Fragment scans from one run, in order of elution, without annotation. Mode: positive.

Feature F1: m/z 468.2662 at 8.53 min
other peaks (<25%): m/z 102.091; 148.083; 193.142; 193.167; 201.088; 214.125; 240.121; 254.138; 275.878; 284.124; 288.917; 295.141; 299.898; 317.222; 329.239; 341.175; 342.309; 349.217; 354.222; 363.921; 365.274; 366.252; 375.257; 410.284; 411.284; 442.298; 448.283
main peaks (>25%): m/z 466.534

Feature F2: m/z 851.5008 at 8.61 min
other peaks (<25%): m/z 162.100; 164.106; 186.090; 187.093; 224.137; 226.949; 278.881; 288.924; 290.231; 305.167; 311.200; 368.186; 374.237; 395.275; 396.215; 413.086; 415.228; 417.246; 487.306; 527.307; 528.319; 537.235; 554.794; 607.383; 849.452; 849.556
main peaks (>25%): m/z 223.129; 414.225

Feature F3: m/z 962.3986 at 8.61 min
main peaks (>25%): m/z 144.086; 159.974; 167.117; 184.096; 223.138; 301.123; 301.182; 315.123; 400.901; 414.221; 422.278; 455.267; 469.357; 483.072; 503.228; 527.304; 552.916; 558.879; 653.369; 709.489; 713.268; 747.293; 850.415; 864.348; 890.563; 944.423; 946.428; 954.708

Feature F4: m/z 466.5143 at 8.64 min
main peaks (>25%): m/z 124.957; 134.091; 158.966; 215.146; 242.287; 285.161; 299.141; 307.120; 310.141; 336.151; 339.283; 341.256; 357.297; 365.723; 379.138; 379.273; 398.911; 419.762; 421.268; 423.234; 424.238; 430.765; 432.737; 433.280; 436.309; 436.750; 463.263; 463.277

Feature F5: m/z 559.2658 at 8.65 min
main peaks (>25%): m/z 107.979; 125.078; 152.071; 177.116; 220.939; 232.124; 254.211; 270.077; 288.926; 291.197; 291.229; 357.903; 371.163; 388.280; 396.733; 401.683; 424.897; 439.500; 458.807; 484.907; 508.815; 523.245; 533.317; 552.766; 556.291; 556.406; 557.411; 557.545

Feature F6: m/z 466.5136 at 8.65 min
main peaks (>25%): m/z 144.926; 149.139; 167.099; 188.043; 228.115; 233.099; 267.182; 279.231; 298.185; 299.237; 308.213; 311.169; 339.164; 339.285; 342.176; 351.195; 357.248; 359.686; 362.947; 363.178; 373.152; 413.710; 423.242; 438.311; 447.286; 447.328; 452.308; 463.795

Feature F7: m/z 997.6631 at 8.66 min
other peaks (<25%): m/z 185.135; 226.957; 289.923; 331.236; 339.285; 360.883; 365.149; 444.730; 467.295; 483.234; 489.316; 493.256; 493.286; 524.675; 531.802; 554.279; 581.398; 613.362; 617.287; 643.195; 684.211; 685.447; 901.830; 907.750; 943.789
main peaks (>25%): m/z 681.412; 682.423; 683.419

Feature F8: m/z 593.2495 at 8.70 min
other peaks (<25%): m/z 113.060; 175.146; 254.141; 260.947; 288.935; 290.210; 300.156; 317.207; 392.884; 396.157; 426.233; 435.208; 438.311; 444.326; 487.253; 494.291; 566.886; 578.253; 590.302; 590.483
main peaks (>25%): m/z 269.143; 406.218; 451.127; 461.234; 505.213; 533.249; 534.243; 591.420

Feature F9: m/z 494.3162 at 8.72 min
other peaks (<25%): m/z 213.103; 214.100; 215.113; 216.122; 253.139; 268.157; 281.126; 288.920; 289.120; 316.165; 337.193; 351.256; 368.229; 376.241; 380.239; 409.236; 411.230; 423.300; 425.298; 435.271; 467.345; 476.324; 492.290
main peaks (>25%): m/z 424.295; 434.282; 452.290; 453.294; 466.342

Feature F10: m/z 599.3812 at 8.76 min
main peaks (>25%): m/z 109.100; 145.098; 147.086; 165.129; 171.115; 173.133; 175.151; 191.142; 213.124; 248.093; 255.164; 263.183; 267.182; 279.132; 317.193; 320.262; 324.910; 325.165; 355.242; 401.287; 454.292; 507.358; 508.321; 529.367; 561.355; 567.342; 582.385; 596.389

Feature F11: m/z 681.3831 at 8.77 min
main peaks (>25%): m/z 175.144; 178.099; 205.106; 220.937; 221.114; 237.123; 267.295; 269.061; 282.314; 305.183; 331.717; 339.284; 349.250; 365.306; 372.251; 383.247; 403.258; 423.287; 490.671; 509.293; 527.307; 534.281; 551.506; 607.400; 632.322; 655.520; 677.491; 679.361

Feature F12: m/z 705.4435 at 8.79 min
other peaks (<25%): m/z 110.102; 116.995; 158.963; 193.012; 226.951; 227.114; 236.109; 301.205; 314.861; 333.677; 345.940; 366.303; 375.167; 377.298; 393.235; 407.281; 419.186; 430.913; 466.536; 492.246; 501.270; 516.839; 618.847; 647.429; 680.450; 701.486; 702.488
main peaks (>25%): m/z 365.303

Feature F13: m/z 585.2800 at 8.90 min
main peaks (>25%): m/z 95.083; 107.966; 114.056; 124.080; 152.072; 153.052; 154.083; 161.065; 169.101; 183.114; 187.146; 188.147; 217.158; 291.164; 297.164; 348.239; 414.304; 416.218; 452.976; 462.775; 473.228; 544.668; 549.334; 568.892; 573.353; 582.392; 583.292; 583.414

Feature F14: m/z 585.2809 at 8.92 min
other peaks (<25%): m/z 174.107; 231.112; 233.086; 264.189
main peaks (>25%): m/z 124.071; 135.116; 137.061; 139.084; 173.095; 198.139; 213.168; 213.930; 256.096; 271.077; 273.178; 288.084; 294.939; 378.903; 470.274; 485.340; 487.732; 519.123; 548.194; 549.329; 582.405; 582.875; 583.286; 583.407

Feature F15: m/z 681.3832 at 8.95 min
main peaks (>25%): m/z 163.110; 181.100; 194.933; 198.139; 208.090; 223.153; 261.144; 269.183; 341.153; 357.214; 449.288; 502.228; 509.295; 526.349; 529.332; 538.398; 589.344; 603.380; 604.376; 605.393; 621.389; 622.393; 663.401; 676.864; 678.360; 678.448; 679.066; 679.516

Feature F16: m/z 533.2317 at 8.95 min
other peaks (<25%): m/z 170.136; 281.102; 355.313; 394.207; 456.229; 457.222; 459.247; 461.233; 471.257; 472.247; 476.270; 477.258; 485.193; 486.206; 488.254; 489.227; 493.320; 501.227; 502.237; 503.238; 505.256; 506.260; 517.248; 518.226; 530.365
main peaks (>25%): m/z 500.221; 515.244; 516.249

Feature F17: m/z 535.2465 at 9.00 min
other peaks (<25%): m/z 52.061; 246.027; 433.203; 434.244; 436.258; 448.235; 449.263; 452.307; 461.233; 462.239; 463.281; 472.232; 478.232; 479.150; 491.223; 493.342; 501.216; 506.228; 508.276; 515.241; 516.378; 516.867; 520.288; 533.373
main peaks (>25%): m/z 435.253; 447.212; 507.272; 533.256

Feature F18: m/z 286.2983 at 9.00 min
other peaks (<25%): m/z 109.102; 144.138; 183.998; 208.084; 219.115; 220.943; 226.210; 270.929; 275.280
main peaks (>25%): m/z 284.292

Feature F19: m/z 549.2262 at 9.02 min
other peaks (<25%): m/z 111.119; 121.119; 226.953; 251.163; 253.093; 263.126; 280.238; 345.178; 365.250; 369.090; 448.226; 449.235; 462.242; 468.990; 476.227; 490.245; 492.282; 507.267; 521.247; 522.260; 542.806; 547.313
main peaks (>25%): m/z 421.235; 477.261; 478.266; 503.242; 505.260; 506.265

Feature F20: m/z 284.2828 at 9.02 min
main peaks (>25%): m/z 97.102; 102.091; 116.107; 155.174; 162.191; 178.942; 200.234; 202.026; 230.921; 242.253; 246.762; 268.308; 282.287; 282.311

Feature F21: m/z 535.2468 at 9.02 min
other peaks (<25%): m/z 195.147; 211.208; 263.140; 283.127; 316.183; 435.250; 436.291; 457.204; 461.320; 488.228; 508.382; 509.262; 520.238; 529.343; 533.324; 533.403
main peaks (>25%): m/z 219.977; 374.181; 419.240; 447.212; 461.273; 463.292; 505.260; 507.268; 507.306; 508.276; 515.242; 533.250

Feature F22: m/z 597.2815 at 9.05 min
other peaks (<25%): m/z 109.065; 114.057; 134.061; 136.045; 137.058; 139.095; 167.091; 188.067; 189.071; 193.001; 219.111; 220.099; 247.105; 274.256; 279.134; 279.198; 427.303; 547.315; 562.333; 590.298
main peaks (>25%): m/z 135.044; 138.092; 153.054; 166.087; 248.093; 426.300; 561.325

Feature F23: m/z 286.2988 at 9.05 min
other peaks (<25%): m/z 89.019; 146.056; 158.151; 175.056; 186.175; 200.205; 220.931; 236.918; 247.178; 248.180; 270.310
main peaks (>25%): m/z 284.295

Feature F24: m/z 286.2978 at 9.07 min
other peaks (<25%): m/z 130.120; 181.055; 220.935; 225.110; 235.135; 238.941; 244.937; 268.300
main peaks (>25%): m/z 284.297

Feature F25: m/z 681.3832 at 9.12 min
other peaks (<25%): m/z 109.099; 169.102; 183.121; 192.106; 279.154; 296.209; 320.983; 322.911; 367.213; 389.266; 587.376; 678.844; 679.621
main peaks (>25%): m/z 265.266; 397.337; 450.280; 466.251; 467.297; 527.305; 603.383; 604.381; 621.391; 622.383; 623.403; 639.868; 662.666; 678.409; 678.457

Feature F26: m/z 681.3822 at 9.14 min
main peaks (>25%): m/z 134.105; 183.080; 187.147; 196.124; 255.218; 259.147; 260.106; 263.157; 301.213; 379.247; 385.860; 392.264; 448.785; 450.281; 467.294; 510.860; 527.315; 528.314; 528.357; 542.961; 573.336; 590.371; 621.392; 663.391; 677.459; 678.367; 678.434; 679.228

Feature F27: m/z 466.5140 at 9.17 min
main peaks (>25%): m/z 148.124; 200.939; 215.119; 243.099; 260.015; 270.323; 274.136; 285.208; 298.958; 330.917; 342.238; 352.135; 353.024; 397.335; 400.407; 407.736; 417.840; 421.374; 445.363; 463.289

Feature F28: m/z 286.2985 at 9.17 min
main peaks (>25%): m/z 113.037; 169.019; 207.135; 221.121; 268.303; 269.320; 284.293

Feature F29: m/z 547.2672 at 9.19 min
other peaks (<25%): m/z 109.065; 121.106; 134.061; 135.044; 157.102; 189.071; 194.997; 236.150; 247.107; 279.130; 395.702; 423.355; 462.865; 481.266; 498.299; 511.615; 514.278; 545.276; 545.389
main peaks (>25%): m/z 138.091; 166.085; 188.073; 220.099; 224.235; 248.092; 249.101; 376.284; 511.318

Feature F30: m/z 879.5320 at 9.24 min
other peaks (<25%): m/z 186.090; 187.090; 223.133; 226.953; 375.249; 397.214; 415.229; 416.227; 527.311; 528.315; 877.627
main peaks (>25%): m/z 396.214; 414.226

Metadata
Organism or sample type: Cyanobacteria
Mass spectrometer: maXis
Preparation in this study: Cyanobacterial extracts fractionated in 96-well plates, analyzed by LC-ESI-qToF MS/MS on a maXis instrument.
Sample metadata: method: LC-ESI-qToF MS/MS, maXis
Data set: Cyanobacteria
Accession: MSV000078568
